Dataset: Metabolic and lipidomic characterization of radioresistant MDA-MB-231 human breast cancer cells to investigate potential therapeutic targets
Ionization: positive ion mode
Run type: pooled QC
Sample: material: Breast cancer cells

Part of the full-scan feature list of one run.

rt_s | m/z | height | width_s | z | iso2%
110 | 522.3 | 2.5e4 | 7 | - | -
110 | 734.9 | 2.2e4 | 3 | - | -
110 | 748.5 | 2.0e4 | 5 | - | -
110 | 685.9 | 2.0e4 | 2 | - | -
110 | 686.1 | 1.8e4 | 3 | - | -
110 | 782.6 | 2.4e4 | 6 | - | -
110 | 685.1 | 2.0e4 | 7 | - | -
110 | 613.8 | 2.0e4 | 5 | - | -
110 | 811.9 | 2.0e4 | 3 | - | -
110 | 566.9 | 1.8e4 | 1 | - | -
110 | 840.3 | 1.7e4 | 2 | - | -
111 | 823.3 | 2.9e4 | 2 | 1 | -
111 | 626.9 | 2.7e4 | 7 | - | -
111 | 734.2 | 2.2e4 | 3 | - | -
111 | 834.5 | 2.1e4 | 6 | 1 | -
111 | 1034.1 | 1.9e4 | 9 | - | -
111 | 825.6 | 1.8e4 | 2 | - | -
111 | 906.1 | 1.8e4 | 1 | - | -
111 | 814.8 | 1.9e4 | 1 | - | -
111 | 808.4 | 2.2e4 | 4 | - | -
111 | 1043.7 | 1.9e4 | 1 | 1 | -
111 | 593.5 | 1.8e4 | 1 | - | -
111 | 744.4 | 2.2e4 | 8 | - | -
111 | 895.2 | 2.1e4 | 5 | - | -
111 | 781.6 | 1.9e4 | 1 | - | -
111 | 733.8 | 1.8e4 | 2 | - | -
111 | 719.5 | 1.8e4 | 1 | - | -
111 | 791.3 | 1.8e4 | 3 | - | -
111 | 608.8 | 3.7e4 | 13 | - | -
111 | 615.1 | 2.6e4 | 6 | - | -
111 | 809.6 | 2.1e4 | 12 | - | -
111 | 690.5 | 1.8e4 | 1 | 1 | -
111 | 732.1 | 2.3e4 | 1 | - | -
111 | 614.3 | 1.8e4 | 3 | - | -
111 | 608.0 | 2.0e4 | 1 | - | -
111 | 685.1 | 2.0e4 | 5 | - | -
111 | 752.5 | 1.9e4 | 1 | - | -
111 | 576.8 | 3.4e4 | 2 | - | -
111 | 592.8 | 3.3e4 | 5 | - | -
111 | 1010.1 | 3.3e4 | 2 | - | -
